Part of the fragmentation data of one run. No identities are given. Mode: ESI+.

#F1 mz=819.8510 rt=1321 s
247.0130 <205>; 268.8885 <100>; 453.2148 <128>; 522.8544 <99>; 524.1895 <76>; 525.0245 <35>; 527.1219 <999>; 528.1867 <29>; 543.0234 <174>; 545.1906 <106>; 547.1810 <185>; 667.3451 <779>; 729.2315 <57>; 747.3759 <37>; 799.1295 <25>; 800.6024 <503>; 801.4637 <119>; 803.3356 <84>

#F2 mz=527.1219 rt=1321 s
113.0719 <21>; 124.9954 <33>; 141.1540 <32>; 155.0253 <263>; 172.8467 <999>; 210.9404 <45>; 229.0666 <40>; 246.9732 <157>; 248.0605 <27>; 337.1943 <40>; 355.0710 <177>; 373.1250 <183>; 435.0922 <111>; 453.1334 <580>; 491.3250 <22>; 509.1121 <114>

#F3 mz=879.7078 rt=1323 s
247.0114 <999>; 357.3467 <67>; 506.0266 <92>; 536.3815 <78>; 579.2636 <179>; 588.9536 <91>; 607.6213 <99>; 660.5286 <72>; 723.2565 <120>; 743.3649 <74>; 802.9017 <85>; 843.0540 <71>; 860.3569 <84>; 861.5794 <73>; 862.2630 <124>; 863.0534 <117>; 877.3749 <135>; 878.1360 <179>

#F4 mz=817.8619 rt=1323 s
247.0164 <984>; 248.0321 <24>; 406.1733 <28>; 434.1732 <42>; 519.6508 <63>; 520.6902 <235>; 521.8620 <34>; 523.2180 <96>; 524.2095 <96>; 525.0825 <162>; 526.0993 <30>; 527.1930 <26>; 545.1912 <454>; 798.4459 <254>; 799.1837 <999>; 800.1893 <271>; 801.4127 <37>; 815.4081 <44>

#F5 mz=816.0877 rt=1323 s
246.9984 <999>; 386.1622 <51>; 475.0319 <148>; 520.1580 <143>; 520.8067 <181>; 523.1352 <475>; 524.1518 <118>; 525.2326 <81>; 527.1478 <55>; 537.1950 <47>; 539.3256 <62>; 763.4748 <47>; 768.2549 <58>; 796.4244 <270>; 797.2611 <742>; 799.0837 <769>; 813.3038 <113>; 814.0856 <150>

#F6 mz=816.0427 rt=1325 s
246.9767 <999>; 386.1935 <34>; 475.1378 <57>; 519.3271 <48>; 520.6089 <275>; 522.4389 <57>; 523.1081 <345>; 524.3386 <116>; 525.0718 <159>; 539.1839 <41>; 540.1656 <39>; 569.4677 <35>; 738.6931 <33>; 796.3023 <134>; 797.2381 <243>; 798.6674 <200>; 799.2833 <567>; 813.2910 <66>

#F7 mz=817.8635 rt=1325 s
246.9829 <999>; 247.9928 <50>; 406.1486 <31>; 519.7040 <36>; 520.6548 <304>; 521.7292 <54>; 523.2229 <53>; 524.2319 <88>; 525.0320 <167>; 545.1807 <328>; 665.4290 <26>; 739.6021 <20>; 798.0234 <70>; 799.0908 <537>; 800.2420 <220>

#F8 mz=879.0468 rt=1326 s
246.9804 <999>; 339.2050 <163>; 368.3829 <361>; 373.1448 <364>; 509.1627 <190>; 520.4950 <310>; 527.3596 <219>; 577.2943 <154>; 579.0989 <367>; 579.9999 <185>; 607.4525 <247>; 685.6820 <205>; 723.2783 <258>; 831.2162 <468>; 850.7485 <180>; 859.1943 <230>; 860.2351 <454>; 861.8154 <316>

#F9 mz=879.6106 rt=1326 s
247.0200 <999>; 247.8032 <48>; 373.1122 <47>; 520.2642 <43>; 520.8766 <185>; 577.4393 <60>; 578.2283 <48>; 579.2582 <116>; 616.6562 <29>; 651.5445 <34>; 723.1857 <31>; 724.2745 <37>; 769.6500 <36>; 807.7234 <31>; 859.1213 <38>; 861.5070 <39>; 862.9578 <94>; 877.3999 <141>

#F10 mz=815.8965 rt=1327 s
246.8694 <999>; 473.2477 <42>; 475.1545 <27>; 520.6262 <323>; 522.9993 <257>; 524.1194 <76>; 525.0413 <133>; 539.2289 <61>; 540.1454 <37>; 667.9398 <24>; 737.2665 <25>; 761.1627 <30>; 796.7869 <396>; 798.0496 <43>; 799.2669 <343>; 800.3669 <30>; 813.3765 <87>; 814.3187 <30>

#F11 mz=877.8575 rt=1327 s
246.9391 <818>; 405.4393 <152>; 520.7386 <408>; 527.0342 <382>; 553.1744 <140>; 577.2547 <295>; 579.3146 <134>; 671.5773 <134>; 723.3385 <386>; 724.2144 <321>; 794.5082 <120>; 830.3853 <141>; 857.6181 <141>; 858.4907 <241>; 859.3720 <999>; 860.3074 <494>; 861.6125 <222>; 875.2247 <324>

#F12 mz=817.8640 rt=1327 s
246.8557 <999>; 519.7770 <46>; 520.6295 <283>; 521.9825 <25>; 523.0550 <39>; 523.6880 <23>; 524.4671 <179>; 525.1717 <62>; 545.0295 <330>; 797.4116 <35>; 798.4523 <131>; 799.2437 <311>; 800.1741 <29>

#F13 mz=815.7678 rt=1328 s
246.9369 <999>; 473.2654 <49>; 475.2560 <44>; 519.2520 <32>; 520.4412 <190>; 523.2354 <149>; 524.2330 <152>; 525.1059 <71>; 537.1436 <20>; 539.2927 <64>; 540.2983 <20>; 553.5420 <26>; 796.0232 <45>; 796.7136 <71>; 797.7683 <102>; 799.0449 <290>; 812.9086 <36>; 813.7455 <65>

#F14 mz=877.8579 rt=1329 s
337.2447 <216>; 373.1324 <244>; 374.1588 <281>; 406.3051 <192>; 451.2374 <206>; 527.3858 <276>; 528.2951 <449>; 529.2115 <377>; 577.3771 <499>; 597.2394 <209>; 663.1934 <419>; 723.4140 <285>; 803.1946 <499>; 830.3891 <361>; 841.7502 <219>; 859.2523 <391>; 861.3392 <252>; 876.2097 <999>

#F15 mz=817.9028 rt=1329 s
246.9919 <999>; 519.6890 <42>; 520.6520 <290>; 522.9810 <35>; 523.6039 <23>; 524.5632 <252>; 545.2280 <296>; 797.5304 <25>; 798.8557 <292>

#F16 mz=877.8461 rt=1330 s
338.9764 <350>; 373.0464 <552>; 527.0402 <845>; 528.1916 <303>; 578.4611 <359>; 601.3827 <294>; 680.2801 <373>; 699.8495 <320>; 723.4204 <605>; 738.6609 <572>; 749.4437 <644>; 779.0427 <377>; 785.1221 <289>; 859.4644 <749>; 860.3521 <333>; 861.3079 <999>; 875.3718 <519>; 876.3394 <591>

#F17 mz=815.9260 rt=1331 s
247.0212 <999>; 519.7362 <49>; 520.5659 <208>; 523.3439 <84>; 524.3055 <173>; 525.0341 <82>; 797.2789 <24>; 798.2267 <52>; 799.1645 <115>

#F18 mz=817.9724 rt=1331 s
247.0075 <999>; 519.6011 <32>; 520.5903 <302>; 521.8007 <20>; 523.0726 <46>; 524.5368 <271>; 545.1520 <350>; 665.3638 <23>; 797.5079 <27>; 798.3947 <123>; 799.1814 <130>

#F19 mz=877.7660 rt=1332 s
247.0180 <579>; 259.1164 <180>; 373.9523 <155>; 397.3691 <189>; 405.1891 <238>; 520.3337 <164>; 529.3900 <203>; 577.3089 <166>; 579.3624 <133>; 604.5593 <141>; 605.3526 <150>; 724.4131 <220>; 802.3456 <148>; 841.2370 <138>; 859.2393 <821>; 860.5244 <204>; 861.3712 <250>; 875.2330 <999>

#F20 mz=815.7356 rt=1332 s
246.9684 <999>; 519.8925 <62>; 520.6999 <192>; 523.0081 <50>; 524.0853 <144>; 524.9442 <136>; 798.6463 <65>; 799.3348 <26>

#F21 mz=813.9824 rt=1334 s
215.1453 <283>; 469.0673 <336>; 473.1146 <229>; 511.3163 <242>; 534.9480 <235>; 537.2665 <523>; 538.4481 <959>; 539.1298 <999>; 540.4378 <233>; 552.3386 <291>; 566.4914 <255>; 596.1894 <239>; 766.2767 <253>; 793.4967 <228>; 795.4139 <586>; 796.1019 <268>; 797.5133 <274>; 811.4889 <453>

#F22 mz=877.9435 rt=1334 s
246.9617 <999>; 373.1723 <426>; 374.0706 <169>; 390.9642 <139>; 424.7417 <170>; 427.5238 <280>; 520.5463 <266>; 529.2765 <144>; 577.3652 <128>; 579.5399 <192>; 723.1929 <119>; 830.3533 <195>; 831.8279 <128>; 859.4087 <250>; 860.2785 <439>; 861.2401 <335>; 875.3255 <167>; 876.3425 <524>

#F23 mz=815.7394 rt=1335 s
246.8620 <999>; 519.9425 <60>; 520.6471 <207>; 523.1089 <57>; 523.9263 <87>; 524.7564 <180>; 797.6690 <25>; 798.3367 <24>; 799.0690 <70>

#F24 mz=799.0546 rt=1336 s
173.0575 <131>; 246.9398 <636>; 333.1533 <70>; 345.2920 <67>; 453.1227 <999>; 454.1110 <261>; 523.0856 <802>; 524.1691 <227>; 551.3115 <180>; 552.3185 <97>; 553.3146 <217>; 577.1422 <77>; 645.3693 <70>; 661.1160 <81>; 687.2100 <68>; 699.4046 <125>; 700.2991 <86>; 717.0815 <92>

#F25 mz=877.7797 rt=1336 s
246.9141 <872>; 264.8060 <217>; 357.2916 <231>; 520.6661 <250>; 549.7627 <182>; 577.2213 <414>; 579.2784 <215>; 597.2604 <173>; 723.2331 <260>; 724.3813 <193>; 843.4512 <187>; 858.0154 <157>; 859.2599 <999>; 860.3143 <461>; 861.4001 <199>; 862.0691 <148>; 875.2974 <707>; 876.2184 <437>

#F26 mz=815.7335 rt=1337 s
246.8962 <999>; 519.7242 <34>; 520.6352 <192>; 523.2885 <81>; 524.5341 <279>; 798.4299 <42>; 799.3095 <33>

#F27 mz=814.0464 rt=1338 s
195.0311 <279>; 246.9674 <311>; 386.1438 <199>; 437.2115 <296>; 467.3428 <171>; 470.2769 <282>; 475.1541 <338>; 537.1422 <330>; 538.3049 <999>; 539.3093 <959>; 540.3268 <397>; 605.0319 <171>; 632.9297 <212>; 745.0714 <185>; 794.0970 <589>; 795.1312 <317>; 797.1603 <358>; 811.2519 <566>

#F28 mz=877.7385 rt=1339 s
247.0265 <741>; 358.0706 <140>; 373.2481 <170>; 527.1620 <286>; 528.1971 <214>; 531.0153 <130>; 604.1951 <161>; 605.3599 <228>; 607.5098 <171>; 615.3925 <137>; 635.0674 <142>; 723.0363 <209>; 724.5450 <193>; 858.3708 <334>; 858.9957 <999>; 860.1382 <747>; 861.3330 <347>; 875.3087 <538>

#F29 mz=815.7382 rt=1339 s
247.0191 <999>; 519.6783 <22>; 520.5618 <214>; 522.2625 <24>; 523.1432 <72>; 524.4615 <300>; 542.9731 <22>; 797.2371 <25>; 798.2967 <54>; 799.2668 <44>

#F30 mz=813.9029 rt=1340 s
246.9518 <838>; 386.0024 <163>; 428.1575 <226>; 447.2407 <191>; 468.9206 <179>; 471.1149 <192>; 475.1885 <206>; 537.1971 <999>; 538.3348 <799>; 539.4034 <924>; 552.3868 <191>; 736.7105 <188>; 767.8107 <193>; 793.4698 <214>; 794.1476 <500>; 795.2283 <576>; 796.5453 <175>; 811.2856 <647>

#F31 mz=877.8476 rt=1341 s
220.7995 <72>; 247.0315 <999>; 308.9535 <60>; 357.0537 <85>; 520.1835 <171>; 520.8629 <237>; 577.4454 <155>; 603.3999 <59>; 605.3707 <170>; 606.4460 <63>; 723.7002 <56>; 724.4229 <81>; 832.3190 <58>; 859.2634 <876>; 860.2997 <422>; 861.3640 <364>; 862.3692 <112>; 875.2064 <162>

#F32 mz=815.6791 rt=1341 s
246.9294 <999>; 269.0018 <22>; 519.9821 <73>; 520.7322 <138>; 523.0325 <102>; 523.7277 <35>; 524.5182 <350>; 539.2549 <22>; 543.0812 <86>; 797.4336 <28>; 798.3047 <82>; 799.1862 <39>

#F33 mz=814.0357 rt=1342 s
246.8482 <741>; 335.2057 <136>; 386.1505 <127>; 474.4701 <133>; 520.6635 <150>; 523.2512 <147>; 537.0748 <355>; 538.2953 <173>; 539.2320 <999>; 567.1140 <107>; 737.8422 <106>; 777.2447 <103>; 794.5773 <301>; 795.1861 <499>; 795.8864 <221>; 796.9831 <295>; 811.4030 <180>; 812.4496 <319>

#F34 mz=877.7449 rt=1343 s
246.9642 <317>; 309.0961 <46>; 357.2335 <44>; 358.3339 <45>; 373.0948 <63>; 520.2767 <46>; 520.8975 <67>; 527.2316 <73>; 576.8469 <60>; 605.1022 <47>; 635.3779 <69>; 724.3403 <47>; 803.1909 <62>; 858.2669 <45>; 859.2192 <999>; 860.2373 <505>; 861.2158 <313>; 875.3154 <76>

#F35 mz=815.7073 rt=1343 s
246.9217 <999>; 269.0465 <95>; 519.9763 <50>; 520.6680 <176>; 522.2518 <23>; 523.1377 <125>; 523.7757 <68>; 524.4709 <346>; 543.1205 <247>; 796.4993 <42>; 797.5699 <72>; 798.5499 <56>; 799.3599 <29>

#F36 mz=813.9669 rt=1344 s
246.9738 <999>; 337.0989 <57>; 520.7079 <273>; 522.9145 <143>; 536.0198 <55>; 537.1735 <157>; 538.0663 <76>; 539.2394 <297>; 541.3003 <72>; 551.3165 <53>; 552.4435 <42>; 569.4383 <90>; 761.1894 <52>; 793.8058 <101>; 794.6855 <134>; 795.6785 <87>; 796.4675 <101>; 801.1695 <96>

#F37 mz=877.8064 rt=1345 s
246.9673 <375>; 265.0499 <33>; 308.9601 <53>; 313.0219 <50>; 314.2189 <29>; 353.1234 <42>; 357.2476 <74>; 520.7274 <95>; 527.2040 <35>; 577.2372 <43>; 579.1109 <49>; 595.3093 <36>; 635.0841 <41>; 859.2352 <999>; 860.2004 <550>; 861.1914 <221>; 862.2437 <74>; 875.4124 <97>

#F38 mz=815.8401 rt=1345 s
246.9811 <999>; 248.0211 <55>; 268.8885 <292>; 519.6949 <30>; 520.7103 <170>; 522.2930 <122>; 523.0620 <629>; 524.1516 <258>; 543.0996 <728>; 663.2331 <45>; 795.9633 <77>; 796.9794 <496>; 798.2368 <155>; 799.1495 <20>

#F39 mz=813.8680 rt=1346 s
246.9460 <999>; 248.0213 <29>; 469.1517 <54>; 473.2827 <38>; 519.5207 <33>; 520.5974 <168>; 523.0096 <89>; 537.3093 <48>; 538.1716 <55>; 539.2081 <118>; 540.2892 <40>; 793.8356 <76>; 794.4863 <48>; 795.1789 <89>; 796.3712 <36>; 797.4111 <32>; 811.5130 <39>; 812.3637 <49>

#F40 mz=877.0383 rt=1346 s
264.9793 <32>; 309.1892 <25>; 313.1802 <44>; 353.1513 <40>; 357.1951 <46>; 396.9205 <34>; 441.1606 <22>; 527.0779 <25>; 635.1558 <38>; 771.3430 <36>; 859.2195 <999>; 860.1765 <475>; 861.2659 <131>; 875.3538 <69>

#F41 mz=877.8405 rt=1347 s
246.9333 <417>; 264.8795 <38>; 309.0737 <27>; 313.1957 <37>; 357.0396 <56>; 441.0665 <27>; 520.6686 <75>; 635.1712 <32>; 723.1380 <20>; 859.2119 <999>; 860.2454 <528>; 861.1003 <170>; 862.1306 <32>; 875.3719 <40>; 876.3067 <61>

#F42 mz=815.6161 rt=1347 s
176.9604 <35>; 246.8950 <814>; 247.8963 <91>; 249.0508 <43>; 268.8661 <377>; 518.6718 <23>; 520.1660 <48>; 520.8492 <81>; 521.7608 <86>; 523.0497 <553>; 524.0573 <80>; 543.0872 <999>; 663.3713 <36>; 795.5607 <44>; 796.8730 <385>; 798.2053 <43>

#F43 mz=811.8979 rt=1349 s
247.0153 <999>; 358.2375 <131>; 372.9991 <67>; 374.1137 <104>; 520.6337 <182>; 523.2469 <100>; 535.2203 <92>; 537.2320 <191>; 538.1152 <76>; 539.3073 <156>; 654.6299 <68>; 655.3011 <211>; 735.2165 <151>; 791.3608 <95>; 792.1326 <88>; 793.4260 <86>; 794.6003 <130>; 809.3224 <124>

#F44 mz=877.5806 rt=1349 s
177.2094 <23>; 221.0100 <22>; 247.0094 <147>; 265.0019 <24>; 308.9965 <44>; 313.1901 <33>; 352.9945 <24>; 356.9827 <82>; 397.0933 <27>; 484.9779 <27>; 528.8034 <28>; 635.0767 <43>; 723.1403 <21>; 858.4936 <70>; 859.1188 <999>; 860.2163 <506>; 861.2204 <164>; 875.2451 <61>

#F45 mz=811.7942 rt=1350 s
247.0356 <999>; 357.3737 <105>; 374.0496 <162>; 469.0757 <124>; 509.3028 <77>; 520.0274 <138>; 520.6606 <123>; 528.1049 <86>; 529.0178 <84>; 535.1971 <103>; 537.2168 <143>; 539.1570 <115>; 551.3575 <95>; 655.2101 <385>; 735.2928 <235>; 791.2869 <96>; 794.4993 <73>; 809.1324 <187>

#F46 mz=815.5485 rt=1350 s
177.0153 <33>; 246.9732 <717>; 247.9823 <94>; 249.0272 <36>; 268.8935 <377>; 520.2779 <80>; 521.2361 <109>; 522.1041 <69>; 523.0262 <146>; 543.0338 <999>; 663.1819 <52>; 795.7035 <71>; 797.0198 <113>

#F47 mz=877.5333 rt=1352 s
221.0504 <25>; 246.8961 <336>; 264.9150 <29>; 309.1620 <31>; 313.1000 <41>; 352.9696 <35>; 357.0554 <46>; 397.1763 <31>; 518.7389 <41>; 529.0986 <26>; 577.3439 <27>; 635.1395 <38>; 815.3021 <27>; 859.1833 <999>; 860.2267 <469>; 861.1962 <112>; 875.1708 <40>

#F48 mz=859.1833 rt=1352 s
177.0315 <253>; 221.0886 <316>; 265.0899 <479>; 309.0764 <484>; 312.9850 <518>; 353.0267 <549>; 357.0786 <999>; 358.1909 <252>; 396.9703 <290>; 441.1395 <273>; 484.9599 <279>; 528.9357 <231>; 635.1218 <651>; 771.2432 <535>; 772.4116 <233>; 815.1978 <823>; 815.9970 <217>; 841.1464 <266>

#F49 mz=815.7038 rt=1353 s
176.9832 <32>; 246.9970 <273>; 248.0070 <46>; 249.0292 <30>; 268.9179 <363>; 520.8751 <36>; 521.7690 <30>; 522.8456 <63>; 543.0149 <999>; 663.3583 <45>; 796.6972 <37>

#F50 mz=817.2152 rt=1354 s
176.9388 <33>; 247.0693 <92>; 268.8999 <400>; 269.9683 <22>; 524.0178 <21>; 543.0519 <999>; 544.0458 <232>; 545.2183 <26>; 663.2729 <36>

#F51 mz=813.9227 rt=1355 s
246.9547 <999>; 520.4762 <291>; 794.4725 <104>

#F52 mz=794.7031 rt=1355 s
172.9441 <179>; 247.0120 <684>; 338.2671 <117>; 368.1006 <102>; 384.0922 <139>; 406.3079 <252>; 407.1353 <199>; 408.2250 <223>; 409.2758 <134>; 412.2101 <223>; 453.2043 <498>; 517.0723 <169>; 521.2594 <146>; 523.2858 <227>; 549.3495 <999>; 550.3373 <103>; 697.2576 <182>; 792.2131 <109>

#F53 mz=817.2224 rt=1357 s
176.9303 <39>; 247.0034 <47>; 268.8609 <418>; 269.9470 <21>; 543.0714 <999>; 544.0840 <243>; 545.2205 <24>; 663.3215 <39>

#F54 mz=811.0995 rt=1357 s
194.9651 <330>; 357.0820 <681>; 374.0546 <333>; 469.0189 <343>; 528.1743 <335>; 535.0798 <493>; 537.4444 <719>; 538.5163 <694>; 539.1881 <881>; 654.1728 <999>; 655.1447 <450>; 733.2864 <292>; 734.1686 <391>; 735.2360 <317>; 790.9865 <261>; 793.6080 <283>; 808.2935 <793>; 809.3678 <647>

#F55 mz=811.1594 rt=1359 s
195.0385 <242>; 338.1220 <139>; 356.9034 <250>; 358.1432 <402>; 373.0365 <412>; 469.2064 <170>; 510.1497 <221>; 527.2957 <214>; 528.7452 <176>; 537.3044 <502>; 538.1894 <262>; 539.1701 <517>; 654.1570 <999>; 655.1317 <353>; 734.2254 <535>; 735.1967 <215>; 794.2868 <248>; 808.8688 <341>

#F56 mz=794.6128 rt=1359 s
172.9532 <207>; 246.8894 <750>; 343.2058 <75>; 383.9891 <99>; 406.2818 <61>; 407.2568 <167>; 408.1699 <105>; 412.0835 <160>; 453.1038 <396>; 454.1354 <92>; 517.1205 <162>; 521.3195 <110>; 523.4176 <185>; 549.2687 <999>; 550.3758 <133>; 759.1265 <59>; 776.5773 <71>; 792.3962 <80>

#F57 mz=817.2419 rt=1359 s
177.0530 <42>; 246.9585 <35>; 268.9282 <415>; 269.8903 <22>; 543.0538 <999>; 544.0914 <266>; 545.1919 <32>; 663.2844 <40>; 664.4342 <20>

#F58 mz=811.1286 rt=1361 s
211.0367 <494>; 340.3074 <195>; 357.1072 <402>; 358.3260 <375>; 374.1700 <411>; 469.2692 <284>; 509.2536 <292>; 537.0709 <640>; 538.1238 <296>; 539.1076 <999>; 653.8854 <875>; 655.0952 <776>; 734.2810 <624>; 735.1662 <279>; 790.1233 <304>; 791.2004 <262>; 808.3788 <310>; 809.4036 <619>

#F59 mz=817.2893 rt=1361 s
176.9186 <37>; 246.9675 <32>; 269.0022 <444>; 270.0012 <27>; 543.1115 <999>; 544.1030 <263>; 545.1993 <34>; 663.3541 <40>

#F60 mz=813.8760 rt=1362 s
246.9126 <999>; 247.9572 <21>; 520.5571 <295>; 794.4261 <114>

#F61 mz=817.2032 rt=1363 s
177.0214 <31>; 246.9727 <24>; 268.9408 <390>; 270.0120 <24>; 543.1507 <999>; 544.1234 <213>; 663.3957 <38>

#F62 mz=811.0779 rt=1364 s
340.2764 <284>; 357.2183 <268>; 373.2213 <353>; 374.1085 <548>; 469.1260 <223>; 527.3179 <267>; 528.0735 <246>; 537.2400 <568>; 538.0987 <455>; 539.0609 <599>; 653.4587 <304>; 654.3135 <999>; 655.5879 <269>; 734.3605 <539>; 735.2355 <219>; 749.1227 <185>; 791.2966 <265>; 809.1473 <443>

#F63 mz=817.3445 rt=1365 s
176.9960 <38>; 268.9325 <462>; 269.9140 <23>; 541.0759 <26>; 543.0682 <999>; 544.0589 <268>; 545.1284 <37>; 663.2215 <40>

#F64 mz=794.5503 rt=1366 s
173.0042 <167>; 246.9756 <520>; 406.1797 <93>; 407.1751 <101>; 408.2260 <96>; 409.1605 <72>; 412.1706 <80>; 449.2117 <74>; 453.1174 <486>; 517.1809 <68>; 521.3148 <126>; 522.3861 <107>; 523.3454 <148>; 535.4066 <69>; 537.2317 <69>; 547.1769 <68>; 549.2993 <999>; 792.1724 <151>

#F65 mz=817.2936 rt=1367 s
177.0044 <39>; 268.8936 <444>; 269.9168 <25>; 541.0957 <29>; 543.0374 <999>; 544.0447 <244>; 545.1774 <24>; 663.3126 <38>

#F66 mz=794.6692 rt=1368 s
173.0318 <98>; 246.9530 <734>; 384.2482 <132>; 406.3972 <127>; 407.1556 <220>; 408.1999 <150>; 409.2133 <133>; 412.0531 <164>; 453.1193 <477>; 454.1442 <88>; 517.1633 <165>; 521.3853 <209>; 523.2536 <238>; 547.3068 <107>; 549.4181 <999>; 776.2222 <89>; 777.3362 <118>; 793.1627 <120>

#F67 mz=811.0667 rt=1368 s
195.0602 <172>; 210.9193 <171>; 247.0934 <292>; 339.3657 <148>; 354.9445 <197>; 357.0241 <266>; 358.1387 <231>; 373.2087 <294>; 374.0714 <301>; 468.9937 <155>; 537.1761 <297>; 538.1333 <346>; 539.2440 <502>; 654.3272 <999>; 733.7320 <312>; 734.5218 <156>; 793.1829 <516>; 794.3797 <246>

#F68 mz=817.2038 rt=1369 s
176.9778 <41>; 268.9166 <443>; 269.9822 <25>; 541.0306 <45>; 543.1722 <999>; 544.0786 <231>; 545.0619 <22>; 663.4408 <37>

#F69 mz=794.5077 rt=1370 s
172.9938 <239>; 247.0409 <896>; 343.1888 <145>; 355.0475 <122>; 406.3707 <261>; 407.1647 <398>; 408.2264 <414>; 409.1520 <262>; 412.1844 <123>; 453.0668 <958>; 517.3530 <146>; 521.2315 <302>; 522.5494 <149>; 523.2471 <258>; 549.3699 <999>; 697.3295 <169>; 775.1805 <178>; 777.4149 <130>

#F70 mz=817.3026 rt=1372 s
176.8757 <40>; 268.9011 <416>; 269.9395 <28>; 540.9747 <72>; 541.9863 <22>; 543.1571 <999>; 544.1198 <222>; 545.0184 <28>; 663.4208 <32>

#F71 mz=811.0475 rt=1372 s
246.8471 <442>; 268.8925 <401>; 339.3079 <337>; 357.2790 <317>; 373.1000 <503>; 374.2423 <530>; 469.0486 <701>; 528.3298 <337>; 536.6166 <347>; 537.3008 <577>; 538.3434 <496>; 539.2755 <579>; 541.0971 <987>; 654.2742 <958>; 734.1624 <999>; 793.1880 <510>; 808.3159 <462>; 809.3295 <862>

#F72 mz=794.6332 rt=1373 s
173.0156 <357>; 247.0378 <999>; 343.1863 <143>; 384.1851 <130>; 406.1009 <202>; 407.1332 <592>; 408.2114 <562>; 409.1820 <275>; 453.1186 <966>; 517.1430 <188>; 521.3593 <245>; 523.3085 <226>; 547.1824 <234>; 549.3674 <845>; 697.4565 <147>; 774.6555 <136>; 776.2008 <163>; 792.1772 <153>

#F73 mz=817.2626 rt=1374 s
176.9881 <35>; 246.9683 <23>; 268.9000 <440>; 269.9758 <29>; 541.1147 <112>; 543.0436 <999>; 544.1172 <243>; 545.0928 <24>; 663.3732 <35>

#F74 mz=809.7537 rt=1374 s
210.8609 <233>; 337.2026 <248>; 339.1720 <169>; 357.1995 <562>; 358.1469 <119>; 373.0066 <505>; 374.0164 <246>; 509.2154 <268>; 510.0077 <113>; 527.0869 <397>; 528.1804 <195>; 537.2465 <168>; 653.2513 <999>; 654.2289 <599>; 733.2957 <475>; 734.2353 <334>; 789.2274 <167>; 790.1736 <199>

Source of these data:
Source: Natronocalculus amylovorans
MS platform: LTQ XL
Preparation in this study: Freeze-dried biomass extracted by modified Bligh-Dyer, redissolved in hexane:isopropanol:water, analysed by normal-phase HPLC-ion trap MS (LTQ XL).
Material: archaeal biomass lipid extract
Setting: hypersaline lake isolate
Dataset: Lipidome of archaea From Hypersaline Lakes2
